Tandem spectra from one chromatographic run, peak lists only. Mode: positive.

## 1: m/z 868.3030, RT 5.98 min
713.2998 72
712.2967 266
481.1989 231
465.2032 141
463.1894 55
460.0412 317
442.0306 157
418.0299 63
411.0717 94
409.2695 134
400.0183 51
398.0400 92
389.0591 72
388.0562 665
371.0498 64
370.0458 999
355.0581 258
354.0509 273
332.0306 56
315.0258 60
314.0193 105
311.0688 115
310.0618 67
308.0454 291
304.0349 173
288.0401 136
286.0240 52
271.0375 132
270.0294 98
256.0514 71
253.0267 146
252.0189 102
225.0323 52
215.1025 101
213.0081 51
101.9637 52

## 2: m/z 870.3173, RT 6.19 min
715.3141 57
714.3134 340
467.2206 105
460.0415 266
442.0306 196
424.0193 56
411.2860 56
411.0727 179
398.0402 112
389.0594 80
388.0564 701
380.0294 78
371.0493 119
370.0455 999
355.0582 263
354.0517 259
336.0405 54
315.0271 84
314.0192 122
311.0686 162
310.0594 58
309.0495 53
308.0461 289
304.0354 221
288.0402 99
286.0239 65
282.0659 51
271.0371 64
270.0291 93
255.0427 62
254.0343 69
253.0264 144
252.0543 55
252.0194 66
215.1026 82
200.0004 54

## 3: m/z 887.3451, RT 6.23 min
870.3196 146
852.3080 89
780.3223 48
715.3157 83
714.3132 337
467.2200 133
461.0438 71
460.0409 582
442.0302 172
418.0304 75
411.2851 94
411.0719 133
398.0396 87
389.0592 66
388.0563 673
380.0299 78
371.0491 101
370.0458 999
355.0585 358
354.0508 336
337.0473 51
332.0302 58
314.0196 139
311.0690 164
310.0611 61
308.0452 351
304.0349 167
297.0163 50
288.0399 136
280.0504 79
271.0380 60
270.0298 73
253.0270 132
252.0196 53
227.0475 47
215.1026 88

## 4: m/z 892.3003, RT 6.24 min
892.3004 999
831.3066 60
778.3069 83
746.2792 43
736.2956 56
672.2548 44
490.2056 62
489.2021 557
488.1931 81
487.1862 91
471.1916 50
461.2619 127
436.2857 118
436.0179 45
435.2827 851
434.2708 81
433.2673 532
421.0306 59
418.2765 53
417.2724 409
410.0382 133
403.0201 58
395.0512 111
393.0344 73
392.0273 137
377.0405 207
376.0320 92
375.0249 59
363.2622 58
359.0291 88
353.0039 44
337.2826 61
337.0092 244
311.0304 41
293.0194 87
265.0797 136

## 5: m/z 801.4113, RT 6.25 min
412.2883 50
411.2853 445
396.2938 134
395.2903 999
394.2782 47
393.2747 253
377.2797 50
280.2634 163
226.2165 34
215.1027 457
199.1076 308
198.0759 53
197.0919 86
182.0811 202
181.0971 73
180.0654 32
100.0757 130

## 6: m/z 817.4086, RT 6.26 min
412.2880 108
411.2853 999
395.2898 76
394.2785 72
393.2746 586
335.0869 42
325.1026 36
295.2743 46
280.2635 173
216.1063 34
215.1027 816
214.2162 39
198.0761 101
197.0918 139
180.0654 40
168.0654 38
100.0757 282

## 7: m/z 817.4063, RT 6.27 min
412.2885 148
411.2852 999
395.2902 35
394.2784 104
393.2746 603
335.0873 42
325.1033 36
313.2845 39
295.2745 55
280.2633 159
226.2165 31
216.1062 46
215.1026 953
214.2164 35
198.0759 129
197.0919 174
180.0654 62
168.0656 44
100.0756 283

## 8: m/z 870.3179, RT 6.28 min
870.3176 61
715.3160 70
714.3130 312
483.2142 48
467.2199 135
460.0410 279
442.0303 179
418.0301 84
411.2850 63
411.0723 90
398.0405 99
393.2746 50
389.0596 68
388.0562 679
380.0301 69
371.0490 120
370.0457 999
355.0585 260
354.0508 224
337.0480 51
336.0402 56
332.0298 48
315.0271 80
314.0194 132
311.0689 153
310.0610 48
308.0452 314
304.0351 196
288.0402 118
286.0245 72
280.0501 57
271.0374 98
270.0297 100
253.0269 142
252.0191 81
215.1027 86

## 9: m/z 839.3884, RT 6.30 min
839.3892 461
608.2870 187
607.2838 990
565.2743 33
451.2770 122
434.2705 87
433.2672 999
430.1160 80
429.1117 869
411.2853 89
411.1014 39
393.2744 30
335.2675 37
255.0951 308
215.1031 82

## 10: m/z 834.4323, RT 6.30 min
412.2883 157
411.2852 999
394.2780 59
393.2746 439
295.2738 34
280.2634 95
216.1064 36
215.1026 547
198.0758 71
197.0918 109
100.0756 158

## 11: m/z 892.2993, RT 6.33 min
892.3006 999
831.3076 88
786.3121 46
778.3065 63
505.1964 77
490.2047 70
489.2021 619
488.1921 66
487.1859 85
471.1926 60
461.2621 133
436.2864 162
436.0175 54
435.2828 969
434.2714 110
433.2670 559
421.0296 76
417.2722 440
410.0381 116
403.0192 65
395.0515 102
393.0320 47
392.0273 127
377.0411 259
376.0328 145
375.0239 71
359.0299 65
337.2823 77
337.0100 264
319.2719 55
310.0227 55
293.0192 99
265.0795 195
221.0897 56
215.1025 56
123.0806 60

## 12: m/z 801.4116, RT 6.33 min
412.2887 69
411.2855 361
396.2937 174
395.2905 999
394.2784 47
393.2747 250
377.2789 47
295.2743 41
280.2634 162
215.1027 362
199.1076 323
198.0760 69
197.0920 62
182.0812 215
181.0970 85
180.0653 32
164.0707 33
100.0757 122

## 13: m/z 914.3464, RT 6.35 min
758.3403 129
544.2422 57
527.2404 154
526.2335 227
460.0408 270
455.3113 93
442.0306 145
437.3010 242
418.0306 71
411.0723 157
398.0403 104
389.0594 63
388.0564 714
380.0299 68
371.0501 82
370.0457 999
355.0587 293
354.0513 283
346.0464 53
332.0292 56
328.0352 109
315.0272 83
314.0195 144
313.0484 173
311.0692 180
310.0609 54
308.0455 320
304.0352 212
297.0166 57
288.0403 132
286.0247 77
284.0455 100
271.0377 131
270.0297 81
253.0274 132
215.1025 67

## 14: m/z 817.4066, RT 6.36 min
412.2884 150
411.2853 999
394.2783 88
393.2747 597
325.1033 51
313.2850 35
295.2741 44
280.2635 190
216.1065 46
215.1027 975
214.2166 39
198.0760 128
197.0919 174
180.0655 51
168.0656 46
100.0757 263

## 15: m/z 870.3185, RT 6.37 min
870.3199 51
852.3097 50
715.3152 85
714.3134 299
483.2139 56
467.2201 138
460.0409 287
442.0301 192
418.0291 68
411.2851 81
411.0719 151
398.0406 109
389.0590 60
388.0562 644
380.0302 84
371.0491 93
370.0457 999
355.0587 267
354.0507 260
336.0387 51
315.0273 85
314.0193 118
311.0691 172
308.0452 295
304.0352 197
297.0169 58
288.0402 145
286.0239 52
280.0501 59
271.0374 98
270.0297 99
253.0269 166
252.0192 79
227.0479 60
225.0321 50
215.1027 82

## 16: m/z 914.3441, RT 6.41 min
758.3375 158
740.3288 54
544.2430 101
527.2399 153
526.2336 172
460.0414 324
455.3113 75
442.0294 153
437.3011 257
419.2892 63
418.0301 70
411.0725 136
398.0396 100
388.0564 660
380.0288 78
371.0489 83
370.0457 999
355.0583 278
354.0511 320
353.0427 57
337.0472 70
336.0395 56
328.0352 113
315.0264 82
314.0194 81
313.0481 215
311.0698 149
308.0452 282
304.0352 227
297.0166 73
288.0399 86
284.0454 70
271.0367 71
270.0295 116
253.0267 128
215.1026 100

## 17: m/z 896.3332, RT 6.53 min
741.3320 79
740.3281 289
509.2300 238
493.2353 120
491.2195 47
460.0407 286
442.0301 196
437.3008 59
418.0303 55
411.0721 166
398.0408 96
389.0598 93
388.0561 639
380.0297 45
371.0482 119
370.0457 999
355.0582 231
354.0510 234
353.0432 47
336.0396 60
331.0221 53
315.0266 76
314.0192 100
311.0688 191
308.0451 288
304.0351 168
297.0168 51
288.0401 135
286.0242 54
280.0501 57
271.0378 100
270.0298 115
255.0427 50
253.0271 171
252.0190 83
215.1027 58

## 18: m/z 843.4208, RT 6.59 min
438.3042 188
437.3008 884
420.2936 82
419.2903 532
339.2994 32
335.0874 38
325.1019 33
321.2897 56
306.2791 115
216.1059 54
215.1027 999
198.0761 129
197.0921 148
180.0655 56
100.0756 351

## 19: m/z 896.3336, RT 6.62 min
896.3328 57
741.3318 72
740.3282 279
509.2305 237
493.2355 97
460.0410 288
442.0304 176
419.2892 55
418.0291 72
411.0719 162
398.0411 61
389.0590 62
388.0563 633
380.0299 51
371.0494 162
370.0456 999
355.0583 245
354.0509 195
315.0271 51
314.0192 119
311.0691 152
310.0606 63
308.0454 275
304.0350 165
297.0165 64
288.0404 117
286.0237 56
280.0503 66
271.0375 86
270.0291 113
255.0420 52
253.0268 144
252.0190 59
227.0478 44
225.0316 62
215.1030 96

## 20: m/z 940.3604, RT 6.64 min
784.3561 103
553.2554 189
552.2489 229
481.3264 72
463.3167 168
460.0407 266
442.0301 141
418.0301 72
411.0722 162
398.0404 102
389.0592 56
388.0561 639
380.0301 54
371.0501 100
370.0456 999
355.0584 302
354.0509 249
353.0433 76
332.0300 60
328.0352 60
315.0271 79
314.0193 119
313.0479 198
311.0686 141
310.0608 59
308.0452 306
304.0353 193
297.0165 61
288.0401 127
284.0453 143
280.0499 59
271.0376 108
270.0297 92
253.0271 152
252.0190 63
215.1028 101

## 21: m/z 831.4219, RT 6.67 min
426.3039 151
425.3009 926
408.2939 101
407.2903 630
335.0869 36
327.3003 39
325.1030 48
309.2898 49
294.2790 183
228.2320 56
216.1059 71
215.1027 999
198.0760 154
197.0919 162
180.0655 59
168.0653 45
100.0757 284

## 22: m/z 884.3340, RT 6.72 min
884.3334 59
729.3320 87
728.3286 330
497.2303 51
481.2360 140
460.0408 280
442.0302 172
425.3006 69
418.0301 82
411.0724 159
407.2905 52
400.0195 57
398.0404 120
389.0593 55
388.0562 734
380.0294 70
371.0490 102
370.0456 999
355.0583 260
354.0511 252
315.0272 83
314.0194 121
311.0690 187
308.0453 298
304.0352 204
288.0400 134
288.0041 48
286.0243 65
280.0501 67
271.0374 108
270.0299 86
254.0355 50
253.0270 160
252.0192 90
227.0478 53
215.1027 96

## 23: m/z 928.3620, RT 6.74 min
772.3542 116
558.2601 86
541.2566 124
540.2489 190
469.3265 97
460.0410 303
451.3161 188
442.0304 176
433.3059 63
411.0727 150
398.0407 111
389.0591 55
388.0562 619
380.0302 68
371.0500 104
370.0457 999
355.0584 235
354.0511 265
353.0423 59
328.0351 93
315.0274 98
314.0193 142
313.0478 145
311.0693 154
308.0453 282
304.0352 290
297.0157 65
288.0400 97
286.0251 69
284.0453 101
280.0502 59
271.0375 148
270.0296 91
253.0271 167
252.0193 68
215.1029 87

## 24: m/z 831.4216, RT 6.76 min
426.3045 144
425.3006 864
408.2931 87
407.2901 557
325.1025 34
309.2898 49
294.2788 160
240.2318 30
228.2319 46
216.1058 46
215.1026 999
198.0758 122
197.0919 165
180.0652 65
168.0651 36
100.0756 300

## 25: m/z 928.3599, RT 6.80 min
772.3552 85
558.2599 61
541.2559 133
540.2484 206
469.3273 56
460.0411 305
451.3163 173
442.0302 147
433.3065 66
418.0308 66
411.0720 151
398.0401 97
388.0561 634
380.0298 61
371.0495 103
370.0456 999
355.0583 257
354.0510 265
332.0297 49
328.0348 104
315.0273 60
314.0194 111
313.0479 154
311.0687 149
308.0452 278
304.0351 202
297.0168 62
288.0399 117
286.0244 79
284.0449 82
271.0374 124
270.0298 77
253.0269 148
252.0190 87
225.0320 48
215.1028 91

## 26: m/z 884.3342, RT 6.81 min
884.3315 84
729.3284 66
728.3279 359
497.2294 57
481.2353 131
479.2187 95
460.0394 239
442.0310 193
425.3006 100
418.0301 69
411.0721 186
407.2908 78
398.0397 75
388.0560 755
371.0504 67
370.0457 999
359.1022 84
355.0586 245
354.0506 351
315.0258 89
314.0201 88
311.0685 155
310.0607 69
308.0450 285
304.0353 233
288.0397 110
271.0371 85
270.0297 90
256.0504 55
255.0426 56
253.0264 170
252.0188 75
227.0477 100
227.0232 64
215.1024 139
123.0805 71

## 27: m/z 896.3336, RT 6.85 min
896.3320 55
741.3298 86
740.3278 264
665.3278 114
509.2305 72
493.2352 104
460.0408 230
442.0301 152
437.3008 75
429.1123 63
411.0722 159
398.0406 120
389.0581 62
388.0562 632
371.0495 76
370.0456 999
355.0584 213
354.0514 225
353.0425 51
315.0262 79
314.0201 124
311.0694 157
310.0612 56
308.0455 260
304.0350 255
288.0399 108
286.0240 64
280.0508 53
271.0371 82
270.0295 91
256.0504 58
253.0269 146
252.0548 51
252.0190 50
227.0479 59
215.1022 62

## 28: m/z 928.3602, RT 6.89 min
772.3521 91
541.2554 112
540.2495 124
460.0404 310
451.3164 181
442.0309 139
433.3065 61
418.0318 55
411.0728 199
398.0410 89
389.0592 92
388.0562 657
371.0490 85
370.0457 999
355.0581 282
354.0510 254
342.3193 58
341.3158 120
328.0351 86
315.0269 121
314.0190 133
313.0479 164
311.0692 119
310.0609 54
308.0452 276
304.0353 190
297.0162 60
288.0404 105
286.0247 70
284.0453 67
271.0374 101
270.0292 88
253.0266 137
252.0192 65
215.1027 113
100.0757 62

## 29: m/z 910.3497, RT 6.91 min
755.3463 71
754.3436 321
523.2455 255
507.2526 121
460.0409 211
451.3166 57
442.0294 176
418.0302 95
411.0727 189
398.0401 84
389.0597 51
388.0564 719
380.0297 86
371.0500 124
370.0457 999
355.0585 305
354.0513 237
337.0483 50
332.0303 54
315.0266 94
314.0195 111
311.0687 227
308.0454 308
304.0352 183
297.0164 53
288.0401 112
286.0247 58
280.0500 55
271.0370 104
270.0296 129
257.0583 48
255.0425 59
253.0271 179
252.0190 100
215.1026 74
123.0802 49

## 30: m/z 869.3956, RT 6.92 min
713.3909 94
695.3799 45
439.3159 32
431.0874 212
413.0769 168
382.1188 118
369.0873 31
360.1061 94
359.1028 999
341.0921 327
215.1028 34

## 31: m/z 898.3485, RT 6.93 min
898.3502 67
880.3399 50
743.3475 60
742.3442 305
511.2447 47
495.2508 106
460.0409 296
443.0321 52
442.0304 166
439.3175 54
418.0298 69
411.0723 197
398.0402 86
389.0597 89
388.0564 652
380.0303 81
371.0492 177
370.0457 999
355.0586 298
354.0508 253
337.0480 56
315.0269 84
314.0193 142
311.0691 169
308.0453 298
304.0354 177
297.0161 53
288.0405 125
286.0245 73
271.0375 96
270.0295 104
257.0589 48
253.0270 163
252.0190 83
227.0478 54
215.1029 75

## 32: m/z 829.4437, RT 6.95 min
440.3196 86
439.3163 570
424.3248 155
423.3214 999
422.3096 62
421.3059 353
405.3110 62
373.1240 35
323.3055 31
309.1082 35
308.2946 231
254.2475 37
215.1026 623
199.1075 343
198.0760 84
197.0919 118
182.0811 224
181.0970 68
180.0654 41
168.0654 33
100.0756 178

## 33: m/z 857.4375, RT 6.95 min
452.3200 120
451.3163 722
434.3102 52
433.3060 475
335.3052 47
325.1028 36
320.2948 134
266.2480 38
216.1063 53
215.1026 999
198.0759 122
197.0919 158
180.0653 48
168.0655 43
100.0756 304

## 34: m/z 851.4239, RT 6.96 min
851.4252 939
731.1053 30
680.1067 32
636.3182 230
635.3145 952
620.3234 231
619.3668 55
619.3196 692
577.3087 42
479.3094 81
464.3167 41
463.3140 65
462.3016 175
461.2983 970
446.3067 158
445.3034 907
439.3165 113
430.1139 82
429.1115 868
423.3226 160
414.1201 129
413.1165 999
395.1066 55
388.0572 51
370.0454 61
351.1017 31
281.1108 61
255.0952 322
250.9018 31
239.1001 445
215.1023 68
199.1080 34
123.0805 40
113.0598 39

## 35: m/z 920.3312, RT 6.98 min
920.3319 999
859.3391 84
858.3326 43
806.3358 74
518.2362 79
517.2331 502
516.2231 70
515.2170 107
499.2224 58
489.2938 109
479.3082 59
464.3174 153
463.3140 959
462.3014 86
461.2983 595
446.3071 57
445.3035 378
436.0176 51
421.0301 78
410.0381 150
403.0199 66
395.0512 136
393.0349 51
392.0275 140
391.2930 40
377.0405 222
376.0325 111
375.0250 66
365.3138 63
359.0299 75
353.0038 44
347.3029 51
337.0093 255
310.0220 52
293.0193 109
265.0795 150

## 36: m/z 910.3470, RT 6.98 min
755.3470 56
754.3439 261
523.2463 205
507.2508 123
460.0407 261
451.3167 55
442.0296 168
418.0307 89
411.0724 184
398.0409 120
397.0318 47
389.0591 50
388.0562 678
380.0298 62
371.0491 114
370.0457 999
355.0586 274
354.0511 269
353.0422 56
332.0298 53
326.1774 52
315.0273 67
314.0196 124
311.0687 147
308.0453 280
304.0349 155
288.0402 91
286.0243 64
280.0507 55
271.0377 94
270.0294 82
253.0266 149
252.0193 71
227.0477 67
215.1026 146
100.0756 49

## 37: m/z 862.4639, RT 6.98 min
440.3197 162
439.3164 999
422.3095 62
421.3059 427
323.3056 42
308.2946 96
215.1026 611
198.0759 77
197.0919 116
180.0654 36
100.0756 155

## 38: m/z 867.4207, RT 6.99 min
867.4203 501
636.3182 189
635.3148 999
593.3052 38
479.3090 117
462.3018 138
461.2983 912
439.3161 113
430.1154 85
429.1115 956
421.3054 31
411.1027 34
363.2983 43
255.0950 360
215.1028 64

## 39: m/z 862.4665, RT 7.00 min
440.3197 170
439.3164 999
422.3097 68
421.3059 447
335.0874 34
323.3055 44
308.2947 99
215.1026 609
198.0759 76
197.0919 115
180.0654 33
100.0756 160

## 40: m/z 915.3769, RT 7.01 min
899.3555 60
898.3506 165
880.3402 62
826.3659 61
743.3466 85
742.3443 346
495.2511 135
461.0441 78
460.0409 573
442.0302 198
439.3162 84
418.0302 73
411.0724 180
398.0403 95
389.0592 57
388.0562 666
380.0299 73
371.0490 122
370.0456 999
359.1025 109
355.0584 309
354.0510 333
332.0298 60
315.0271 61
314.0193 155
311.0690 186
310.0608 62
308.0453 371
304.0351 147
288.0401 114
271.0373 70
270.0296 90
256.0503 59
253.0271 139
252.0192 83
215.1027 81

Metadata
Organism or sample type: Chryseobacterium sp. YR459
Acquired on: Q Exactive
Medium: R2A
Material: culture supernatant
Strain: Chryseobacterium sp. YR459
Method: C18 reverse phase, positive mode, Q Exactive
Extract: methanol-water (1:1)
Dataset: Populus trees 153 microbial isolates
